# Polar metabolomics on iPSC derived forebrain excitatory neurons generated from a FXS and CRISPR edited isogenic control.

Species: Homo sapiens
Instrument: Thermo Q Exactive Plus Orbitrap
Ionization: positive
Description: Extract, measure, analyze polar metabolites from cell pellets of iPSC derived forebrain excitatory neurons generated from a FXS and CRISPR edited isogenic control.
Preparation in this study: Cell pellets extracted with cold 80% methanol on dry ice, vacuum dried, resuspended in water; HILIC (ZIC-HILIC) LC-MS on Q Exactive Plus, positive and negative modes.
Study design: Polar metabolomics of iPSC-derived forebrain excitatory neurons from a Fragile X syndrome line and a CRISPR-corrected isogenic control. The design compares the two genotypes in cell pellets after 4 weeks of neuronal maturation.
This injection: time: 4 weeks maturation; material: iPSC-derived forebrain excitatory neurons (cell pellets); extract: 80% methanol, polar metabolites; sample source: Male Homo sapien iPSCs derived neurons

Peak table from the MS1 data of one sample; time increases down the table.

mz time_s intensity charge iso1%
179.154 488 8.2e4 - -
76.040 488 7.4e4 - -
132.061 490 4.9e5 - -
193.095 490 1.8e5 - -
235.180 490 1.0e5 - -
142.948 490 9.2e4 - -
415.115 490 6.5e4 - -
263.146 491 2.3e5 - -
130.123 491 2.3e5 - -
221.018 491 2.1e5 - -
115.050 491 1.8e5 - -
122.072 491 1.3e5 - -
421.132 491 1.2e5 - -
344.168 491 1.0e5 - -
491.180 493 3.7e5 1 25
156.042 493 2.8e5 - -
537.194 493 2.4e5 - -
249.155 493 2.1e5 - -
170.033 493 2.0e5 - -
87.079 493 1.8e5 - -
72.056 493 1.3e5 - -
115.064 493 1.2e5 - -
131.082 493 9.1e4 - -
131.342 493 7.7e4 - -
166.086 494 4.4e5 - -
227.125 494 2.8e5 - -
146.980 494 2.3e5 - -
203.223 494 1.2e5 - -
152.022 494 1.1e5 - -
365.206 494 9.4e4 - -
221.186 494 8.8e4 - -
194.077 494 7.1e4 - -
132.050 496 1.4e5 - -
151.097 496 1.0e5 - -
122.081 496 9.1e4 - -
112.076 496 5.9e4 - -
132.121 497 1.0e5 - -
199.108 497 6.7e4 - -
217.129 499 4.6e5 - -
130.043 499 1.8e5 - -
109.076 499 1.3e5 - -
304.165 499 7.1e4 - -
210.112 499 5.7e4 - -
348.070 500 3.0e5 - -
126.055 500 2.3e5 - -
229.118 500 1.8e5 - -
448.143 500 1.0e5 - -
180.102 500 7.7e4 - -
213.160 500 7.6e4 - -
383.217 500 7.0e4 - -
171.153 500 6.5e4 - -
147.069 501 5.1e5 - -
70.066 501 3.0e5 - -
521.125 501 9.3e4 - -
182.092 501 7.6e4 - -
402.128 503 2.3e5 - -
85.029 503 2.0e5 - -
107.061 503 1.6e5 - -
130.097 503 1.6e5 - -
253.121 503 1.1e5 - -
170.065 503 4.9e4 - -
315.115 504 3.2e5 - -
542.068 504 1.9e5 - -
337.097 504 1.8e5 - -
216.066 504 1.7e5 - -
353.074 504 1.2e5 - -
527.142 504 1.0e5 - -
85.042 504 1.0e5 - -
477.161 504 1.0e5 - -
157.988 504 1.0e5 - -
222.112 504 9.0e4 - -
120.063 504 7.6e4 - -
505.147 504 7.3e4 - -
252.144 504 7.2e4 - -
371.047 504 7.1e4 - -
167.154 504 7.0e4 - -
95.013 504 6.7e4 - -
164.070 504 6.6e4 - -
85.052 504 6.5e4 - -
259.190 504 6.1e4 - -
105.066 504 5.9e4 - -
214.071 504 5.8e4 - -
380.047 504 5.0e4 - -
178.119 504 4.3e4 - -
131.047 506 4.2e5 - -
185.032 506 3.7e5 - -
126.022 506 3.3e5 - -
686.098 506 3.1e5 1 28
133.061 506 2.6e5 - -
79.042 506 1.9e5 - -
169.986 506 1.6e5 - -
315.127 506 1.6e5 - -
112.040 506 1.5e5 - -
359.091 506 1.5e5 - -
226.050 506 1.5e5 - -
111.068 506 8.8e4 - -
105.045 506 8.6e4 - -
708.079 506 8.4e4 - -
349.065 506 8.1e4 - -
136.076 506 7.9e4 - -
128.082 506 7.8e4 - -
232.040 506 7.7e4 - -
207.107 506 7.1e4 - -
293.145 506 5.1e4 - -
331.092 507 2.5e5 - -
189.123 507 1.8e5 - -
124.041 507 1.1e5 - -
358.164 507 9.9e4 - -
73.790 507 9.9e4 - -
190.051 507 9.6e4 - -
400.244 507 9.2e4 - -
255.097 507 8.1e4 - -
337.109 507 7.7e4 - -
155.082 507 6.9e4 - -
186.076 507 6.8e4 - -
172.133 507 6.3e4 - -
73.790 507 5.4e4 - -
170.062 509 4.2e5 - -
144.982 509 4.1e5 - -
80.050 509 2.6e5 - -
153.066 509 1.4e5 - -
210.072 509 1.4e5 - -
130.002 509 1.3e5 - -
153.102 509 1.3e5 - -
103.087 509 1.2e5 - -
152.051 509 1.1e5 - -
181.097 509 1.1e5 - -
147.059 509 1.0e5 - -
211.108 509 9.8e4 - -
428.036 509 9.7e4 - -
82.066 509 8.7e4 - -
207.014 509 8.3e4 - -
151.086 509 6.3e4 - -
133.101 509 5.7e4 - -
208.108 509 4.8e4 - -
110.060 510 2.0e5 - -
119.086 510 1.2e5 - -
225.054 510 1.1e5 - -
136.087 510 9.3e4 - -
225.087 510 8.1e4 - -
134.071 510 7.7e4 - -
208.133 510 6.8e4 - -
524.057 510 5.8e4 - -
183.113 510 4.8e4 - -
111.092 511 4.5e5 - -
142.134 511 1.5e5 - -
138.066 511 8.0e4 - -
238.118 511 7.9e4 - -
94.066 511 6.3e4 - -
100.040 511 6.1e4 - -
184.181 511 6.0e4 - -
261.144 513 2.6e5 - -
116.034 513 7.1e4 - -
156.138 513 6.1e4 - -
167.118 513 5.4e4 - -
141.102 513 5.1e4 - -
284.197 513 5.0e4 - -
358.065 513 4.6e4 - -
473.119 514 1.8e5 1 18
381.079 514 1.5e5 - -
209.038 514 6.8e4 - -
345.075 514 6.4e4 - -
115.050 514 5.6e4 - -
731.163 514 5.1e4 - -
72.045 514 4.8e4 - -
323.081 514 4.4e4 - -
109.101 514 3.8e4 - -
120.093 514 3.2e4 - -
190.071 516 4.0e5 - -
177.025 516 3.1e5 - -
87.056 516 2.1e5 - -
155.043 516 1.6e5 - -
172.060 516 1.5e5 - -
220.133 516 9.6e4 - -
212.053 516 9.4e4 - -
138.103 516 8.0e4 - -
246.181 516 7.5e4 - -
210.112 516 6.0e4 - -
98.097 516 5.5e4 - -
106.053 516 4.4e4 - -
201.160 516 3.2e4 - -
283.165 516 2.7e4 - -
118.091 517 8.4e4 - -
129.139 517 5.9e4 - -
141.139 517 5.1e4 - -
428.275 517 4.9e4 - -
137.984 517 4.8e4 - -
211.029 517 4.4e4 - -
225.016 517 3.5e4 - -
163.133 517 3.2e4 - -
205.086 517 2.8e4 - -
139.018 519 4.9e5 - -
128.954 519 1.8e5 - -
226.082 519 9.7e4 - -
209.033 519 9.5e4 - -
182.165 519 7.9e4 - -
200.041 519 7.6e4 - -
234.035 519 6.2e4 - -
82.014 519 4.9e4 - -
202.071 520 8.7e4 - -
